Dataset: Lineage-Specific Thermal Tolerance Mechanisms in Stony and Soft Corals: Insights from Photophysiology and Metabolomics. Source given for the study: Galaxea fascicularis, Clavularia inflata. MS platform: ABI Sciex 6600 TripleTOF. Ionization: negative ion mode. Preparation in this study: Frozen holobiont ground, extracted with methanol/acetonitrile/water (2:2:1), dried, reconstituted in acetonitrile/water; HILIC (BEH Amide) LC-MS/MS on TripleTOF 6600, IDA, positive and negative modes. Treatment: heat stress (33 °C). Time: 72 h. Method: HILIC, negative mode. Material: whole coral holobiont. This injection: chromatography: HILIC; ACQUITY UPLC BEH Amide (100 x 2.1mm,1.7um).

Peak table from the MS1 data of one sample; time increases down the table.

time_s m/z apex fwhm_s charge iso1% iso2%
52 197.081 4.5e3 4 - - -
52 395.106 4.1e3 9 - - -
52 130.014 4.0e3 4 - - -
53 646.119 3.6e4 3 - - -
53 905.598 3.5e4 3 - - -
53 456.073 3.0e4 6 - - -
53 547.225 1.8e4 11 1 30 -
53 344.086 1.4e4 6 - - -
53 903.583 1.2e4 3 - - -
53 216.050 1.1e4 5 - - -
53 376.212 9.5e3 6 - - -
53 650.129 8.1e3 2 - - -
53 265.105 8.0e3 9 - - -
53 228.076 5.8e3 3 - - -
53 453.025 5.7e3 4 - - -
53 220.107 4.5e3 6 - - -
53 306.688 3.9e3 4 - - -
54 876.530 3.5e4 12 - - -
54 525.087 3.2e4 3 - - -
54 844.482 2.8e4 10 - - -
54 293.174 2.5e4 3 - - -
54 478.049 2.3e4 6 - - -
54 390.153 1.9e4 12 - - -
54 299.086 1.5e4 9 - - -
54 397.124 1.4e4 6 - - -
54 257.056 1.3e4 8 - - -
54 366.193 1.2e4 6 - - -
54 243.764 1.1e4 7 - - -
54 845.539 9.1e3 3 - - -
54 378.130 6.7e3 11 - - -
54 281.997 6.6e3 9 - - -
54 516.062 6.5e3 4 - - -
54 241.766 5.9e3 7 - - -
54 502.061 5.4e3 9 - - -
54 703.190 4.4e3 14 - - -
54 670.380 4.2e3 3 - - -
54 315.194 3.9e4 6 1 17 -
54 397.292 3.5e4 4 1 27 -
54 493.213 3.0e4 3 - - -
54 872.507 1.1e4 11 - - -
